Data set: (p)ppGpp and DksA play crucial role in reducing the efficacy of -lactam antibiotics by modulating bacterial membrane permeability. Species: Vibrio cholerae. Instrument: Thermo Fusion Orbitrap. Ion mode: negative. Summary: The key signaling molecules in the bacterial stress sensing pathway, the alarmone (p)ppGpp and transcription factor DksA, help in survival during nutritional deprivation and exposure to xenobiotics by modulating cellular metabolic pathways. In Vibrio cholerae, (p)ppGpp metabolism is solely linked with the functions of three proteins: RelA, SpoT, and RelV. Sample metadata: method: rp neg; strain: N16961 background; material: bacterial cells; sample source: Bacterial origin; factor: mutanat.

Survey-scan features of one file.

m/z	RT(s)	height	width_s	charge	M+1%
402.9809	581	1.7e4	20	-	-
460.9863	581	1.6e4	32	-	-
641.0236	581	1.6e4	43	-	-
498.9841	581	1.5e4	27	-	-
469.0093	583	3.6e4	29	-	-
531.0260	583	3.6e4	45	-	-
583.0021	583	3.5e4	52	-	-
613.0293	583	3.2e4	41	-	-
615.0450	583	3.2e4	41	-	-
611.0139	583	3.0e4	41	-	-
579.0271	583	2.9e4	48	-	-
457.0095	583	2.9e4	30	-	-
414.9816	583	2.9e4	20	-	-
715.0389	583	2.9e4	30	-	-
446.9880	583	2.8e4	36	-	-
449.0050	583	2.8e4	93	-	-
679.0209	583	2.8e4	34	-	-
545.0048	583	2.7e4	59	-	-
450.9825	583	2.7e4	43	-	-
520.9857	583	2.6e4	46	-	-
553.0113	583	2.5e4	50	-	-
543.0262	583	2.4e4	46	-	-
538.9957	583	2.4e4	48	-	-
512.9983	583	2.4e4	66	-	-
507.0260	583	2.4e4	48	-	-
629.0047	583	2.3e4	41	-	-
545.0417	583	2.3e4	46	-	-
567.0269	583	2.2e4	41	-	-
562.9956	583	2.1e4	59	-	-
697.0114	583	2.1e4	41	-	-
559.0207	583	2.1e4	61	-	-
477.0171	583	2.1e4	62	-	-
495.0271	583	2.1e4	78	-	-
539.0137	583	2.1e4	45	-	-
635.0144	583	1.9e4	46	-	-
711.0273	583	1.9e4	36	-	-
488.9795	583	1.9e4	43	-	-
577.0477	583	1.8e4	41	-	-
595.0216	583	1.8e4	78	-	-
691.0209	583	1.8e4	29	-	-
523.0195	583	1.8e4	37	-	-
627.0449	583	1.8e4	39	-	-
659.0145	583	1.7e4	39	-	-
612.9928	583	1.7e4	39	-	-
673.0301	583	1.7e4	30	-	-
549.0359	583	1.7e4	32	-	-
675.0455	583	1.7e4	27	-	-
682.9964	583	1.6e4	39	-	-
667.0208	583	1.6e4	36	-	-
162.8390	583	1.5e4	37	-	-
605.0234	583	1.5e4	11	-	-
629.0603	583	1.4e4	30	-	-
677.0055	583	1.4e4	43	-	-
727.0389	583	1.4e4	34	-	-
615.0084	584	3.7e4	45	-	-
665.0418	584	3.4e4	32	-	-
511.0007	584	3.1e4	43	-	-
482.9886	584	3.1e4	45	-	-
663.0264	584	2.9e4	37	-	-
430.9953	584	2.8e4	71	-	-
509.0042	584	2.7e4	50	-	-
499.0026	584	2.5e4	86	-	-
733.0292	584	2.4e4	39	-	-
665.0053	584	2.4e4	41	-	-
571.0017	584	2.4e4	52	-	-
595.0023	584	2.3e4	48	-	-
557.0236	584	2.2e4	57	-	-
825.4704	584	2.1e4	59	-	-
568.9870	584	2.0e4	43	-	-
613.0122	584	2.0e4	73	-	-
459.3271	584	2.0e4	18	-	-
491.0135	584	1.9e4	45	-	-
653.0051	584	1.9e4	41	-	-
398.9872	584	1.9e4	20	-	-
500.9795	584	1.9e4	37	-	-
539.0327	584	1.9e4	45	-	-
471.0251	584	1.8e4	25	-	-
515.0312	584	1.8e4	29	-	-
625.0295	584	1.7e4	41	-	-
418.9762	584	1.6e4	21	-	-
644.9985	584	1.6e4	36	-	-
527.0314	584	1.6e4	20	-	-
571.0384	584	1.6e4	23	-	-
496.9853	584	1.5e4	36	-	-
593.0426	584	1.5e4	43	-	-
536.9808	584	1.5e4	32	-	-
623.0327	584	1.5e4	23	-	-
547.0014	586	3.5e4	41	-	-
687.0075	586	3.4e4	34	-	-
487.0003	586	3.2e4	37	-	-
475.0003	586	3.1e4	34	-	-
552.9919	586	3.1e4	34	-	-
488.9984	586	2.9e4	54	-	-
507.0070	586	2.8e4	41	-	-
533.0223	586	2.6e4	39	-	-
489.0159	586	2.5e4	36	-	-
526.9952	586	2.5e4	46	-	-
495.0076	586	2.5e4	64	-	-
600.9927	586	2.5e4	43	-	-
697.0481	586	2.4e4	36	-	-
519.0071	586	2.4e4	43	-	-
643.0204	586	2.3e4	34	-	-
595.0385	586	2.2e4	50	-	-
501.0169	586	2.1e4	64	-	-
544.9860	586	2.0e4	32	-	-
713.0234	586	2.0e4	43	-	-
824.4680	586	1.9e4	37	-	-
521.0230	586	1.8e4	41	-	-
553.0283	586	1.8e4	18	-	-
462.9824	586	1.7e4	36	-	-
645.0181	586	1.7e4	64	-	-
580.9869	586	1.7e4	39	-	-
699.0075	586	1.6e4	36	-	-
581.0427	586	1.6e4	25	-	-
650.9900	586	1.6e4	37	-	-
715.0027	586	1.2e4	29	-	-
535.0013	588	3.7e4	45	-	-
631.0200	588	3.4e4	37	-	-
561.0169	588	3.2e4	46	-	-
410.9875	588	3.1e4	25	-	-
579.0076	588	3.0e4	45	-	-
564.9920	588	2.8e4	41	-	-
525.0165	588	2.7e4	41	-	-
575.0145	588	2.5e4	57	-	-
513.0177	588	2.5e4	84	-	-
603.0082	588	2.3e4	46	-	-
602.9889	588	2.3e4	39	-	-
695.0325	588	2.3e4	41	-	-
719.0137	588	2.3e4	41	-	-
532.9859	588	2.2e4	41	-	-
607.0204	588	2.0e4	46	-	-
599.0334	588	2.0e4	36	-	-
679.0569	588	1.9e4	29	-	-
620.9984	588	1.9e4	34	-	-
617.0240	588	1.9e4	41	-	-
659.0511	588	1.8e4	27	-	-
627.0081	588	1.8e4	48	-	-
704.9984	588	1.8e4	30	-	-
729.0178	588	1.7e4	37	-	-
474.9825	588	1.5e4	43	-	-
643.0017	588	1.4e4	34	-	-
725.0430	588	1.3e4	11	-	-
649.0107	590	2.9e4	43	-	-
434.9872	590	2.9e4	36	-	-
645.0356	590	2.5e4	39	-	-
506.9891	590	2.2e4	46	-	-
494.9886	590	1.8e4	37	-	-
667.0016	590	1.8e4	37	-	-
588.9925	590	1.5e4	36	-	-
661.0662	590	1.5e4	30	-	-
649.0302	590	1.5e4	30	-	-
709.0478	590	1.3e4	23	-	-
617.0042	592	3.5e4	37	-	-
590.9889	592	3.0e4	36	-	-
543.0073	592	2.7e4	43	-	-
596.9983	592	2.7e4	41	-	-
466.9946	592	2.7e4	50	-	-
249.1531	592	2.7e4	9	-	-
681.0168	592	2.7e4	41	-	-
548.9987	592	2.6e4	71	-	-
559.0014	592	2.5e4	45	-	-
422.9879	592	2.5e4	39	-	-
563.0146	592	2.3e4	75	-	-
634.9948	592	2.3e4	39	-	-
661.0108	592	2.3e4	30	-	-
558.9827	592	2.2e4	45	-	-
589.0294	592	2.2e4	34	-	-
609.0177	592	2.2e4	45	-	-
593.0235	592	2.2e4	52	-	-
591.0266	592	2.0e4	48	-	-
545.0240	592	2.0e4	77	-	-
591.0080	592	2.0e4	41	-	-
751.0204	592	1.9e4	37	-	-
614.9892	592	1.8e4	32	-	-
516.9932	592	1.8e4	87	-	-
530.9894	592	1.8e4	61	-	-
621.0357	592	1.7e4	36	-	-
657.0174	592	1.6e4	37	-	-
675.0264	592	1.6e4	32	-	-
693.0171	592	1.5e4	34	-	-
747.0451	592	1.4e4	25	-	-
653.0425	592	1.2e4	23	-	-
378.9810	593	2.9e4	9	-	-
551.0131	593	2.9e4	39	-	-
353.2158	593	2.5e4	46	-	-
472.9844	593	2.4e4	30	-	-
528.9915	593	2.4e4	46	-	-
571.0195	593	2.2e4	37	-	-
672.9922	593	2.0e4	34	-	-
484.9843	593	2.0e4	32	-	-
576.9920	593	1.8e4	39	-	-
625.0112	593	1.7e4	57	-	-
358.9749	593	1.7e4	11	-	-
565.0279	593	1.6e4	30	-	-
640.9860	593	1.6e4	30	-	-
679.0011	593	1.5e4	30	-	-
575.0325	593	1.5e4	34	-	-
657.0359	593	1.3e4	23	-	-
615.0259	593	1.3e4	27	-	-
647.0324	593	1.1e4	21	-	-
593.0053	595	2.0e4	66	-	-
448.9846	595	1.9e4	23	-	-
573.0170	595	1.8e4	39	-	-
452.9779	595	1.5e4	23	-	-
608.9989	595	1.5e4	30	-	-
607.0385	595	1.4e4	11	-	-
531.0083	597	2.8e4	86	-	-
524.9980	597	2.3e4	61	-	-
536.9981	597	2.2e4	50	-	-
492.9913	597	2.1e4	39	-	-
560.9981	597	2.1e4	52	-	-
641.0051	597	1.4e4	25	-	-
813.4905	597	1.3e4	34	-	-
578.9886	597	1.3e4	27	-	-
504.9912	599	2.6e4	37	-	-
581.0053	599	2.4e4	73	-	-
601.0100	599	2.3e4	36	-	-
799.4539	599	2.0e4	89	-	-
582.9829	599	1.6e4	30	-	-
621.0162	601	1.7e4	30	-	-
639.0069	601	1.4e4	30	-	-
569.0035	602	3.0e4	32	-	-
583.0193	602	2.3e4	39	-	-
557.0044	602	2.2e4	50	-	-
589.0103	602	2.1e4	45	-	-
566.9887	602	1.6e4	34	-	-
228.9906	602	1.4e4	50	-	-
711.0074	602	1.2e4	21	-	-
716.9984	602	9.9e3	21	-	-
855.4623	604	2.2e4	45	-	-
574.9952	604	1.9e4	45	-	-
542.9885	604	1.7e4	32	-	-
671.0331	604	1.5e4	32	-	-
428.9779	604	1.4e4	7	-	-
522.9818	604	1.4e4	27	-	-
440.9780	604	1.2e4	12	-	-
783.0266	604	1.2e4	21	-	-
671.0139	604	1.1e4	12	-	-
141.0556	604	1.0e4	44	-	-
232.9319	604	9.9e3	46	-	-
639.0266	606	1.8e4	41	-	-
607.0010	606	1.5e4	37	-	-
598.9961	606	1.5e4	70	-	-
707.0141	606	1.1e4	18	-	-
777.5041	608	3.2e4	30	1	45
702.5084	608	2.4e4	37	-	-
799.4863	608	2.4e4	34	1	53
554.9882	608	1.5e4	23	-	-
769.0108	608	1.3e4	27	-	-
656.9978	608	1.1e4	21	-	-
624.9915	608	1.0e4	21	-	-
772.4674	609	2.8e4	36	1	57
269.2124	609	2.7e4	7	-	-
742.5398	609	2.4e4	36	-	-
918.4708	609	2.2e4	36	-	-
619.0007	609	1.6e4	30	-	-
307.1376	609	1.5e4	16	-	-
683.0131	609	1.2e4	14	-	-
856.4651	609	1.1e4	18	-	-
677.0233	609	9.5e3	14	-	-
785.4589	611	3.0e4	37	1	47
586.9943	611	2.1e4	30	-	-
735.4821	611	1.5e4	14	-	-
772.5140	611	8.2e3	16	-	-
247.0008	613	1.3e4	48	-	-
705.4718	613	1.2e4	34	-	-
840.4543	613	1.2e4	12	-	-
182.9886	613	1.1e4	39	-	-
218.9886	613	1.1e4	20	-	-
749.0045	613	9.0e3	16	-	-
636.9910	613	8.9e3	23	-	-
249.1532	615	2.9e4	7	-	-
484.2765	615	1.5e4	20	-	-
497.2523	617	2.3e4	7	-	-
980.6641	618	2.1e4	7	-	-
264.0026	618	9.1e3	7	-	-
307.1587	620	2.3e4	9	-	-
351.2907	622	2.7e4	11	-	-
271.2277	622	1.4e4	7	-	-
416.9989	622	6.1e3	25	-	-
297.2154	624	1.9e4	7	-	-
295.7949	624	1.8e4	7	-	-
405.2683	624	7.7e3	11	-	-
287.0326	624	6.9e3	96	-	-
382.1307	625	2.9e4	11	-	-
355.1116	625	1.9e4	9	-	-
617.2954	625	9.9e3	7	-	-
501.1155	625	9.1e3	9	-	-
411.1334	625	7.8e3	7	-	-
357.1088	625	6.0e3	7	-	-
297.0892	627	2.4e4	7	-	-
321.1531	627	1.5e4	21	-	-
986.6543	627	1.0e4	7	-	-
510.2922	627	9.0e3	32	-	-
397.0105	627	6.6e3	21	-	-
680.9982	627	5.8e3	10	-	-
283.0014	629	1.2e4	53	-	-
335.0138	629	1.0e4	106	-	-
844.5119	629	9.6e3	26	-	-
131.0712	629	7.5e3	12	-	-
178.9936	629	6.6e3	35	-	-
229.1082	629	6.1e3	60	-	-
455.2417	631	2.4e4	10	-	-
784.5120	631	2.2e4	14	1	54
676.4925	631	1.7e4	19	-	-
731.4872	631	1.0e4	30	-	-
238.9950	631	9.1e3	30	-	-
279.0070	631	9.0e3	30	-	-
173.0030	631	8.8e3	87	-	-
315.0073	631	8.5e3	46	-	-
148.9187	631	7.2e3	28	-	-
396.9913	631	6.4e3	19	-	-
497.0237	631	6.3e3	18	-	-
871.4744	631	5.9e3	14	-	-
344.9793	631	5.8e3	21	-	-
342.9999	631	5.7e3	10	-	-
310.9969	631	5.4e3	21	-	-
543.0079	631	5.1e3	9	-	-
313.2385	632	2.2e4	14	-	-
295.2281	632	2.0e4	9	-	-
733.5034	632	1.7e4	44	1	56
251.0926	632	1.3e4	44	-	-
746.4514	632	1.1e4	19	-	-
712.4930	632	9.6e3	25	-	-
800.4574	632	8.3e3	30	-	-
829.4468	632	8.2e3	12	-	-
744.5553	632	8.1e3	26	-	-
287.0125	632	7.7e3	78	-	-
164.9272	632	7.1e3	12	-	-
550.9956	632	6.4e3	16	-	-
502.9949	632	6.4e3	18	-	-
870.5276	632	6.2e3	14	-	-
194.9243	632	6.0e3	28	-	-
426.9822	632	5.6e3	16	-	-
463.0018	632	5.5e3	21	-	-
660.4610	634	2.9e4	23	1	39
643.4346	634	2.7e4	21	1	36
824.4681	634	2.1e4	18	-	-
218.9885	634	1.3e4	18	-	-
789.4806	634	1.2e4	41	-	-
751.4882	634	1.1e4	16	-	-
743.4878	634	1.1e4	39	-	-
483.0082	634	9.4e3	23	-	-
673.4825	634	9.0e3	34	-	-
451.0387	634	8.8e3	85	-	-
445.3286	634	8.5e3	7	-	-
432.9918	634	8.4e3	67	-	-
361.0101	634	8.1e3	14	-	-
319.0388	634	7.7e3	19	-	-
759.4434	634	7.7e3	32	-	-
146.9610	634	7.5e3	37	-	-
449.0232	634	7.5e3	14	-	-
515.0146	634	6.9e3	16	-	-
468.9925	634	6.8e3	16	-	-
563.0322	634	6.7e3	12	-	-
248.9219	634	6.6e3	25	-	-
317.0230	634	6.3e3	12	-	-
826.4730	634	6.0e3	14	-	-
629.0244	634	5.3e3	14	-	-
224.9992	634	5.3e3	18	-	-
127.0147	634	4.8e3	23	-	-
509.2886	636	3.0e4	53	-	-
377.2731	636	2.0e4	57	-	-
442.1666	636	1.8e4	7	-	-
320.9980	636	1.4e4	44	-	-
619.4345	636	9.6e3	28	-	-
447.0076	636	8.9e3	23	-	-
383.0150	636	8.4e3	21	-	-
310.9314	636	8.3e3	23	-	-
371.0147	636	6.8e3	9	-	-
449.0052	636	6.6e3	33	-	-
265.0108	636	6.4e3	30	-	-
495.0076	636	5.4e3	9	-	-
367.0199	638	8.4e3	90	-	-
333.0182	638	8.3e3	25	-	-
252.9906	638	7.6e3	94	-	-
747.4550	638	7.4e3	37	-	-
356.9968	638	6.2e3	28	-	-
447.0274	640	6.6e3	19	-	-
272.9806	640	6.2e3	23	-	-
271.2280	640	6.0e3	14	-	-
484.2764	640	5.7e3	9	-	-
407.2206	640	5.1e3	12	-	-
396.1464	641	2.3e4	14	-	-
369.1273	641	1.7e4	14	-	-
218.9884	641	9.0e3	14	-	-
515.1310	641	7.0e3	9	-	-
309.7181	643	2.9e4	9	-	-
311.0995	643	2.9e4	18	1	19
312.6296	643	2.8e4	9	-	-
183.0116	643	2.8e4	12	-	-
311.1167	643	2.2e4	9	-	-
441.1267	643	9.9e3	11	-	-
310.8469	643	8.5e3	9	-	-
343.1562	643	7.9e3	7	-	-
312.6351	645	3.1e4	12	-	-
309.7129	645	3.1e4	12	-	-
645.3270	645	2.0e4	9	-	-
77.9175	645	1.5e4	9	-	-
425.1491	645	7.9e3	11	-	-
